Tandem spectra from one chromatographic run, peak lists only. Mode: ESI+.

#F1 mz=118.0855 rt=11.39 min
118.0855,1.000 75.9480,0.064

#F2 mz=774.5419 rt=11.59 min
774.5486,1.000 385.2750,0.946 184.0730,0.556 635.5410,0.513 386.2784,0.370 390.2804,0.365
693.9833,0.275 633.5114,0.226 354.2698,0.150 391.2798,0.142 772.5316,0.133 91.0535,0.129
636.5339,0.118 770.6949,0.113

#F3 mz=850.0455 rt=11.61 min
808.0020,1.000 850.0460,0.262 809.0033,0.221 675.9737,0.122 184.0726,0.063 563.9608,0.055
319.9368,0.048 236.9617,0.042 431.9460,0.042 543.9633,0.042 523.9550,0.041 359.9464,0.041
175.9895,0.035 516.1136,0.035

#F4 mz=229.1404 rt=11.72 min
229.1378,1.000 163.9607,0.137 145.9535,0.090 120.0653,0.083 211.1280,0.080 181.9691,0.071
148.0851,0.061 149.0905,0.059 98.0223,0.057 203.1155,0.057 186.9783,0.050 129.9677,0.045
167.0660,0.042 170.0759,0.042

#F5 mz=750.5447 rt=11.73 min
146.9809,1.000 750.5500,0.943 571.4677,0.904 695.4641,0.474 361.2719,0.466 606.5540,0.464
549.4852,0.455 747.5098,0.447 748.5195,0.405 184.0748,0.317 609.5184,0.296 696.4575,0.283
605.5408,0.267 572.4694,0.254

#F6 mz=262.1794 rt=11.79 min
262.1768,1.000 135.0039,0.081 233.0597,0.058 205.9221,0.045

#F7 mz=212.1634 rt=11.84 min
130.0843,1.000 212.1656,0.673 153.1647,0.119 192.0244,0.104 131.0917,0.093 168.0750,0.093
112.1044,0.089 183.0248,0.089 195.1160,0.078 195.9286,0.078

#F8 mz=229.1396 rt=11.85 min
229.1392,1.000 119.9731,0.221 167.0608,0.186 186.9825,0.155 148.0844,0.109 160.0839,0.109
151.1109,0.097 149.0802,0.093 188.9791,0.081 145.9531,0.078 169.9843,0.062 172.0677,0.047

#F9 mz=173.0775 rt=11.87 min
173.0774,1.000 130.0606,0.182 87.0430,0.116

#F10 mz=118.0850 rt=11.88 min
118.0861,1.000 116.9701,0.302 117.9570,0.054

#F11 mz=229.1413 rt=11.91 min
229.1398,1.000 163.9650,0.308 211.1244,0.158 115.9629,0.125 145.9521,0.125 129.9742,0.121
150.0644,0.117 187.9886,0.117 147.0919,0.113 117.9809,0.105 108.0440,0.101 130.0854,0.089
165.9630,0.089 204.9898,0.085

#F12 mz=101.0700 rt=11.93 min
101.0702,1.000 76.9313,0.067

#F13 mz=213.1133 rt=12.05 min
130.0853,1.000 213.1121,0.581 159.0855,0.109 197.9862,0.052

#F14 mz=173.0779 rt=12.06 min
173.0787,1.000 86.0598,0.083 87.0438,0.062 115.0565,0.062

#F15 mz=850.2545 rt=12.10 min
807.9974,1.000 355.0690,0.565 305.9750,0.560 371.1013,0.493 809.0030,0.400 283.9996,0.391
359.0266,0.258 299.0579,0.244 543.9670,0.229 445.1211,0.223 281.0521,0.220 729.5298,0.220
549.4814,0.217 816.2131,0.188

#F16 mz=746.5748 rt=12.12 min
605.5492,1.000 184.0732,0.593 606.5568,0.571 746.5675,0.397 607.5626,0.139 361.2735,0.124
340.3094,0.081 605.4540,0.081 386.2792,0.075 573.4820,0.073 265.2558,0.071 310.3075,0.071
577.5230,0.071 721.5074,0.071

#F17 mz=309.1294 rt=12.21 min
270.2816,1.000 209.0768,0.578 250.9285,0.484 82.9438,0.422 137.0572,0.391 179.0981,0.375
256.0730,0.312 268.2956,0.312 307.1503,0.312 274.1334,0.297

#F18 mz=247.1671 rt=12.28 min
124.0867,1.000 247.1680,0.733 206.1471,0.148 176.1245,0.112 142.1044,0.102 116.9682,0.092
188.0870,0.082 203.1350,0.072 207.1362,0.066 163.9651,0.062 235.8967,0.059 161.1116,0.053

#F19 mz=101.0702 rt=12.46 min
101.0706,1.000 98.0051,0.057

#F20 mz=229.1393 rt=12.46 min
229.1389,1.000 119.9775,0.304 118.9678,0.141 109.0988,0.104 163.9640,0.104 145.9561,0.093
212.1162,0.093 211.1321,0.089 143.9712,0.081 148.0875,0.070 124.0845,0.067 127.9644,0.059
162.9930,0.044 142.9876,0.041

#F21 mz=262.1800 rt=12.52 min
262.1822,1.000 134.0690,0.064 135.0731,0.064 117.0609,0.061 162.0667,0.061 218.0849,0.059
101.0712,0.051 180.8696,0.048 189.0914,0.045 246.8925,0.043 170.9901,0.037

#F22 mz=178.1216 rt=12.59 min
178.1203,1.000 119.0468,0.218 120.0518,0.138 135.9251,0.079 154.9419,0.079 149.0658,0.075

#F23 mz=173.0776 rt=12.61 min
173.0779,1.000 131.9291,0.059 87.0439,0.055 83.0591,0.051 149.9299,0.044

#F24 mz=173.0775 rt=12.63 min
173.0794,1.000 132.0710,0.111 95.0564,0.105 131.9275,0.087 151.9223,0.068

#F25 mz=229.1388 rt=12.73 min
229.1392,1.000 211.1226,0.245 213.0811,0.106 183.9703,0.099 169.0824,0.095 119.9736,0.088
148.0900,0.088 186.9812,0.084 188.9049,0.084 130.0897,0.073 182.9505,0.073 80.9450,0.062
133.9755,0.062 167.0629,0.062

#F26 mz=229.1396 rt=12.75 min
229.1412,1.000 181.9786,0.280 119.9778,0.253 186.9826,0.209 163.9648,0.104 187.0592,0.088
83.0511,0.080 148.0883,0.077 164.9592,0.074 189.1107,0.071 90.9740,0.066 165.9641,0.060
169.9888,0.055 121.9713,0.049

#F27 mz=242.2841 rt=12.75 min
242.2855,1.000 170.0261,0.140 198.2239,0.098 186.9492,0.091 187.1262,0.077 172.9791,0.074
210.8839,0.067 211.0564,0.053

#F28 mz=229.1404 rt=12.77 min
229.1405,1.000 145.9583,0.115 189.1140,0.091 148.1093,0.084 192.1459,0.084 184.8880,0.068
118.9667,0.066 141.9774,0.063 141.1140,0.061 186.2128,0.061 212.1271,0.061 119.9739,0.059
163.9635,0.059 149.1079,0.056

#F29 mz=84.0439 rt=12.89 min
84.0434,1.000 83.0672,0.122 83.7881,0.111 82.9449,0.070

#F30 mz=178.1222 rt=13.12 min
178.1198,1.000 108.0781,0.115 122.0124,0.103 135.0784,0.103 159.9640,0.103 91.0523,0.099
135.9240,0.066

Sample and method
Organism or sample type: Mus musculus
MS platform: maXis
Study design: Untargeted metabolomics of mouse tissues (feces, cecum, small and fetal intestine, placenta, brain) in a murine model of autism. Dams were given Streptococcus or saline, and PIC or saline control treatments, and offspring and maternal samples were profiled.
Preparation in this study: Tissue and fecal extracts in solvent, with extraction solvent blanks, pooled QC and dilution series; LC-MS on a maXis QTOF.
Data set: CalTech murine model autism study
Repository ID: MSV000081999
